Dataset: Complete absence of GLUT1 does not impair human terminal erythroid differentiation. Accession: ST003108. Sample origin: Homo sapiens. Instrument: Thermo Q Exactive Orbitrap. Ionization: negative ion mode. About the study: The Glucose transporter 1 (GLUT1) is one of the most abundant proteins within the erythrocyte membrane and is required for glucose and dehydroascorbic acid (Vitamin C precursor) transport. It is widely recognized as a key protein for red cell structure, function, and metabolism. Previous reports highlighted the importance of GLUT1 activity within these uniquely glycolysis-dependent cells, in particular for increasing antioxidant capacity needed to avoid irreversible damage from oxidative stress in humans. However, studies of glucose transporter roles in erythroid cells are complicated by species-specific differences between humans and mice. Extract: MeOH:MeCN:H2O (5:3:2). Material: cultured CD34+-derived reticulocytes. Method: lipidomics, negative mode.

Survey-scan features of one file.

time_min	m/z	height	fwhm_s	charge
2.98	465.431	1.4e5	4	1
2.98	746.169	1.1e5	3	1
2.98	967.571	9.5e4	3	-
2.98	607.422	9.1e4	3	-
2.98	519.173	9.1e4	3	-
2.98	543.406	8.7e4	4	-
2.98	774.529	7.3e4	5	-
2.98	819.558	6.6e4	9	1
2.98	953.549	6.4e4	6	-
2.98	166.039	6.4e4	3	-
2.98	315.075	3.9e4	3	-
2.98	355.089	3.3e4	6	-
2.98	298.047	2.9e4	19	-
2.98	163.060	2.1e4	6	-
2.99	800.545	1.9e5	6	1
2.99	775.562	1.2e5	3	-
2.99	836.593	1.1e5	6	-
2.99	335.296	1.0e5	3	-
2.99	728.488	9.7e4	7	1
2.99	812.545	7.1e4	4	-
2.99	795.934	5.4e4	3	2
2.99	701.286	5.3e4	3	-
2.99	613.448	5.1e4	4	-
2.99	842.555	4.4e4	12	-
2.99	877.557	4.2e4	3	1
2.99	212.129	3.2e4	29	-
2.99	827.566	3.1e4	9	-
2.99	213.113	2.9e4	5	-
3.00	329.288	2.0e5	17	1
3.00	841.503	1.7e5	3	-
3.00	601.448	1.7e5	3	1
3.00	835.545	1.5e5	6	1
3.00	806.556	1.1e5	4	1
3.00	992.682	9.6e4	4	1
3.00	915.579	5.2e4	9	-
3.00	808.526	5.1e4	5	-
3.00	767.487	4.6e4	5	1
3.00	700.492	3.5e4	6	-
3.00	599.433	3.5e4	5	-
3.00	888.598	3.2e4	9	-
3.00	890.614	2.8e4	3	-
3.00	221.081	2.0e4	5	-
3.02	929.582	1.8e5	3	1
3.02	757.916	1.1e5	2	2
3.02	882.587	7.3e4	13	-
3.02	1089.563	5.9e4	2	-
3.02	732.515	1.5e5	4	1
3.02	992.575	1.4e5	2	1
3.02	756.518	1.4e5	11	1
3.02	774.494	1.3e5	3	1
3.02	461.364	1.1e5	3	-
3.02	854.499	9.2e4	2	-
3.02	833.531	8.0e4	3	-
3.02	621.437	7.2e4	2	-
3.02	375.294	5.6e4	17	-
3.02	912.559	3.8e4	5	-
3.02	323.295	3.7e4	4	-
3.03	704.488	1.2e5	3	1
3.03	855.503	8.4e4	2	-
3.03	815.564	6.5e4	5	-
3.03	927.536	5.6e4	2	1
3.03	657.496	3.3e4	3	-
3.03	463.265	2.8e4	2	-
3.03	826.561	2.5e4	6	-
3.03	343.213	2.0e4	4	-
3.04	1151.707	1.1e5	2	1
3.04	905.521	8.0e4	2	-
3.04	569.422	7.8e4	5	-
3.04	711.457	7.4e4	2	-
3.04	443.248	5.5e4	2	-
3.04	583.439	4.5e4	5	-
3.04	828.577	3.9e4	11	1
3.04	285.207	2.1e4	4	-
3.05	555.406	1.1e5	3	1
3.05	704.315	1.1e5	2	1
3.05	1050.617	9.1e4	3	1
3.05	780.483	4.7e4	3	-
3.05	361.311	4.5e4	2	-
3.05	557.422	1.2e5	3	1
3.05	743.486	9.7e4	3	1
3.05	154.086	8.2e4	148	-
3.05	881.520	6.7e4	4	1
3.05	867.519	3.1e4	3	-
3.05	180.102	3.0e4	27	-
3.05	760.547	2.7e4	6	-
3.05	190.098	2.5e4	7	-
3.05	198.113	2.3e4	3	-
3.06	627.463	8.5e4	4	1
3.06	837.559	3.6e4	11	-
3.06	712.494	3.2e4	2	-
3.06	742.503	2.8e4	5	-
3.06	171.884	2.6e4	5	-
3.07	844.571	1.5e5	8	1
3.07	455.248	1.5e5	4	1
3.07	814.561	1.5e5	6	-
3.07	818.590	1.2e5	6	1
3.07	714.508	1.1e5	6	1
3.07	856.513	9.8e4	5	-
3.07	325.078	8.6e4	5	-
3.07	842.591	7.5e4	8	1
